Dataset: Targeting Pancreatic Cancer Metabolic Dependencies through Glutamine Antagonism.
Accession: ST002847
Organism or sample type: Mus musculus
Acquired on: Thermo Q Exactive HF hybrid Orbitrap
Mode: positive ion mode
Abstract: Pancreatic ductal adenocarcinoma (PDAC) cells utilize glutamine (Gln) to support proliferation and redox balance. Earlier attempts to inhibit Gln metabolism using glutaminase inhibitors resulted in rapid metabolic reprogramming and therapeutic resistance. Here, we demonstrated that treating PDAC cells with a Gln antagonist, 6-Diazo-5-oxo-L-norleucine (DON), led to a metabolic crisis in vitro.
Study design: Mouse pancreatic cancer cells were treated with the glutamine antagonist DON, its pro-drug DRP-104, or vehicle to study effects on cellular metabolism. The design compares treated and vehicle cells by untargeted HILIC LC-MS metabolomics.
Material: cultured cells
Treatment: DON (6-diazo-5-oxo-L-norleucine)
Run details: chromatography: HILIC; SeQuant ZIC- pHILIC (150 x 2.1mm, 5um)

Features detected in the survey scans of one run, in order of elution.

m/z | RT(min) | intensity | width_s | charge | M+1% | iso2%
487.5504 | 20.43 | 4.0e4 | 13 | - | - | -
262.8875 | 20.43 | 3.7e4 | 17 | - | - | -
121.8637 | 20.45 | 6.5e4 | 13 | - | - | -
228.1956 | 20.45 | 6.4e4 | 82 | - | - | -
257.9321 | 20.45 | 5.5e4 | 16 | - | - | -
710.0751 | 20.45 | 5.5e4 | 17 | - | - | -
158.1539 | 20.45 | 5.0e4 | 53 | - | - | -
121.8855 | 20.48 | 7.8e4 | 7 | - | - | -
123.0404 | 20.48 | 7.7e4 | 340 | - | - | -
121.9081 | 20.48 | 6.1e4 | 21 | - | - | -
168.9459 | 20.50 | 3.4e4 | 13 | - | - | -
217.1069 | 20.50 | 3.3e4 | 47 | - | - | -
193.1336 | 20.52 | 3.6e4 | 63 | - | - | -
185.0826 | 20.54 | 7.9e4 | 16 | - | - | -
185.1740 | 20.54 | 7.2e4 | 8 | - | - | -
77.9954 | 20.54 | 4.7e4 | 9 | - | - | -
121.8655 | 20.59 | 5.0e4 | 11 | - | - | -
78.0195 | 20.59 | 4.9e4 | 8 | - | - | -
77.9970 | 20.59 | 4.5e4 | 5 | - | - | -
78.0083 | 20.59 | 3.7e4 | 8 | - | - | -
121.9096 | 20.61 | 5.0e4 | 5 | - | - | -
78.0076 | 20.61 | 3.3e4 | 11 | - | - | -
213.0952 | 20.70 | 9.3e4 | 16 | - | - | -
212.1514 | 20.70 | 7.8e4 | 19 | - | - | -
75.1005 | 20.70 | 5.7e4 | 80 | - | - | -
121.8841 | 20.70 | 5.2e4 | 9 | - | - | -
113.0711 | 20.70 | 4.1e4 | 297 | - | - | -
212.0385 | 20.76 | 7.7e4 | 19 | - | - | -
121.9058 | 20.76 | 3.6e4 | 13 | - | - | -
185.0817 | 20.83 | 3.3e4 | 11 | - | - | -
121.9078 | 20.90 | 3.3e4 | 14 | - | - | -
77.9955 | 20.92 | 3.2e4 | 15 | - | - | -
212.1500 | 20.99 | 7.4e4 | 15 | - | - | -
103.9558 | 21.03 | 1.0e5 | 5 | - | - | -
121.8853 | 21.26 | 3.8e4 | 10 | - | - | -
212.0403 | 21.28 | 6.5e4 | 5 | - | - | -
103.9557 | 21.31 | 1.1e5 | 46 | - | - | -
121.8869 | 21.31 | 3.8e4 | 33 | - | - | -
212.0385 | 21.42 | 7.1e4 | 41 | 1 | 11 | -
121.8877 | 21.48 | 3.9e4 | 12 | - | - | -
212.1500 | 21.53 | 6.6e4 | 12 | - | - | -
121.8881 | 21.64 | 3.5e4 | 11 | - | - | -
228.1956 | 21.73 | 5.9e4 | 181 | - | - | -
212.0400 | 21.87 | 7.3e4 | 8 | - | - | -
121.8885 | 21.96 | 3.6e4 | 7 | - | - | -
212.1508 | 22.01 | 7.5e4 | 34 | 1 | 8 | -
121.8870 | 22.10 | 3.8e4 | 12 | - | - | -
212.0401 | 22.14 | 5.8e4 | 8 | - | - | -
121.8869 | 22.21 | 3.8e4 | 12 | - | - | -
103.9557 | 22.26 | 1.1e5 | 14 | - | - | -
212.0386 | 22.26 | 7.3e4 | 13 | - | - | -
194.0844 | 22.32 | 8.7e4 | 378 | - | - | -
103.9558 | 22.35 | 1.1e5 | 8 | - | - | -
212.0401 | 22.41 | 6.4e4 | 5 | - | - | -
121.8881 | 22.41 | 3.8e4 | 8 | - | - | -
710.0796 | 22.48 | 4.2e4 | 7 | - | - | -
188.1757 | 22.50 | 3.9e4 | 54 | - | - | -
103.9558 | 22.53 | 1.1e5 | 23 | - | - | -
212.1517 | 22.55 | 6.5e4 | 15 | - | - | -
251.0538 | 22.64 | 5.6e4 | 178 | - | - | -
121.8865 | 22.64 | 3.6e4 | 5 | - | - | -
121.8870 | 22.73 | 3.9e4 | 16 | - | - | -
193.0948 | 22.96 | 7.0e4 | 186 | - | - | -
212.1505 | 22.98 | 8.0e4 | 27 | - | - | -
374.9021 | 22.98 | 4.6e4 | 148 | - | - | -
445.1632 | 23.00 | 6.6e4 | 185 | - | - | -
252.0482 | 23.00 | 4.8e4 | 60 | - | - | -
103.9557 | 23.14 | 1.1e5 | 26 | - | - | -
121.8858 | 23.16 | 3.5e4 | 8 | - | - | -
212.1516 | 23.23 | 7.5e4 | 8 | - | - | -
121.8875 | 23.30 | 3.8e4 | 33 | - | - | -
121.8855 | 23.39 | 3.4e4 | 14 | - | - | -
121.8839 | 23.41 | 3.8e4 | 10 | - | - | -
212.0402 | 23.48 | 7.3e4 | 18 | - | - | -
121.8862 | 23.48 | 3.7e4 | 11 | - | - | -
121.8873 | 23.50 | 3.9e4 | 18 | - | - | -
103.9557 | 23.55 | 1.1e5 | 15 | - | - | -
212.1507 | 23.64 | 7.6e4 | 25 | - | - | -
186.9119 | 23.77 | 1.5e5 | 53 | - | - | -
144.9276 | 23.80 | 2.1e5 | 132 | - | - | -
143.0395 | 23.80 | 1.2e5 | 188 | - | - | -
103.9557 | 23.82 | 1.1e5 | 12 | - | - | -
103.9558 | 23.89 | 1.0e5 | 8 | - | - | -
121.8876 | 23.89 | 3.9e4 | 11 | - | - | -
212.1507 | 23.91 | 7.5e4 | 35 | - | - | -
226.9042 | 23.93 | 1.0e5 | 44 | - | - | -
212.0396 | 23.95 | 7.6e4 | 5 | - | - | -
105.1025 | 23.95 | 3.3e4 | 184 | - | - | -
121.8859 | 23.98 | 3.7e4 | 12 | - | - | -
121.8871 | 24.07 | 3.7e4 | 5 | - | - | -
252.0483 | 24.18 | 3.4e4 | 33 | - | - | -
121.8842 | 24.25 | 3.5e4 | 11 | - | - | -
266.8963 | 24.29 | 4.9e4 | 45 | - | - | -
212.1514 | 24.32 | 5.9e4 | 10 | - | - | -
132.9647 | 24.39 | 3.5e4 | 114 | - | - | -
212.1498 | 24.41 | 5.3e4 | 20 | - | - | -
130.9665 | 24.51 | 9.1e4 | 276 | - | - | -
128.9790 | 24.51 | 8.8e4 | 7 | - | - | -
121.8837 | 24.51 | 7.4e4 | 15 | - | - | -
128.9264 | 24.54 | 1.9e5 | 6 | - | - | -
